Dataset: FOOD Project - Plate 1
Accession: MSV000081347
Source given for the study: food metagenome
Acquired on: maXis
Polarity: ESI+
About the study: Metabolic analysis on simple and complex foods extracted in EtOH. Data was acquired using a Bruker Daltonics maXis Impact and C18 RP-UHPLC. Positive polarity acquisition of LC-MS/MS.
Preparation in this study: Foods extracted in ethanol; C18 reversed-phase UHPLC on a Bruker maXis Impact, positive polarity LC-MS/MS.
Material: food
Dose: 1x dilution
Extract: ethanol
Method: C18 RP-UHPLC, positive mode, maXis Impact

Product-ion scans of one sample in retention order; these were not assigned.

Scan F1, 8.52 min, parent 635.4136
# mz,int
89.062,0.048
117.090,0.057
632.445,0.085
633.469,0.045
635.412,1.000

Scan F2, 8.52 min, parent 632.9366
# mz,int
117.090,1.000
629.425,0.589

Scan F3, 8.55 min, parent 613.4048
# mz,int
117.091,0.062
146.093,0.043
175.130,0.062
389.253,0.085
505.330,0.063
563.372,0.042
613.402,1.000

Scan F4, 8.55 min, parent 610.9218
# mz,int
117.090,1.000
175.132,0.429
313.197,0.449
389.255,0.644
447.295,0.649
563.378,0.454

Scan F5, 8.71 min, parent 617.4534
# mz,int
269.938,0.028
289.941,0.032
329.955,0.029
331.950,0.052
351.959,0.036
353.956,0.027
373.959,0.026
393.963,0.067
413.977,0.056
415.969,0.077
455.986,0.060
457.975,0.026
475.991,0.090
477.986,0.168
540.001,0.416
558.018,0.107
615.494,0.038
617.456,1.000

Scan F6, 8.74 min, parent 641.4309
# mz,int
117.090,0.108
303.140,0.042
389.244,0.041
447.287,0.057
505.333,0.056
563.376,0.040
621.426,0.033
641.433,1.000

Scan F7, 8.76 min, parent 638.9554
# mz,int
89.058,0.164
99.079,0.175
117.092,0.373
303.139,1.000
304.138,0.196
363.351,0.171
389.248,0.558
447.290,0.328
505.331,0.242
563.359,0.177
621.415,0.282
635.420,0.213

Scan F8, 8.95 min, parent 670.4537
# mz,int
175.132,0.054
313.198,0.067
389.246,0.113
447.295,0.112
505.337,0.065
563.358,0.064
621.417,0.093
670.455,1.000

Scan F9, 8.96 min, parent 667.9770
# mz,int
108.086,0.461
117.091,1.000
157.103,0.356
171.172,0.457
175.132,0.402
186.123,0.662
233.176,0.475
389.251,0.730
447.288,0.530
505.325,0.548
621.409,0.416

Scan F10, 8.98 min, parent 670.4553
# mz,int
117.092,0.038
175.127,0.048
233.176,0.038
389.250,0.081
447.287,0.077
448.292,0.049
505.331,0.071
563.382,0.039
621.422,0.046
670.452,1.000

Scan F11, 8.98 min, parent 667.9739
# mz,int
99.080,0.565
115.076,0.506
117.091,0.876
175.131,0.500
389.245,0.766
447.293,1.000
563.378,0.916
621.426,0.591
664.476,0.500
665.480,0.506

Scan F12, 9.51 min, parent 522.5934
# mz,int
104.107,0.068
184.072,0.169
381.328,0.072
520.322,0.033
520.578,0.059
522.595,1.000

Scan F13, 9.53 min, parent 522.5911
# mz,int
104.107,0.032
184.071,0.123
184.886,0.047
270.320,0.031
520.560,0.033
522.596,1.000

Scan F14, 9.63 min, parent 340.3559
# mz,int
82.945,0.040
88.075,0.148
184.891,0.045
338.337,0.175
340.354,1.000

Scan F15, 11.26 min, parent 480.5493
# mz,int
478.526,0.044
480.548,1.000

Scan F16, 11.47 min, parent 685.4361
# mz,int
685.307,0.027
685.436,1.000
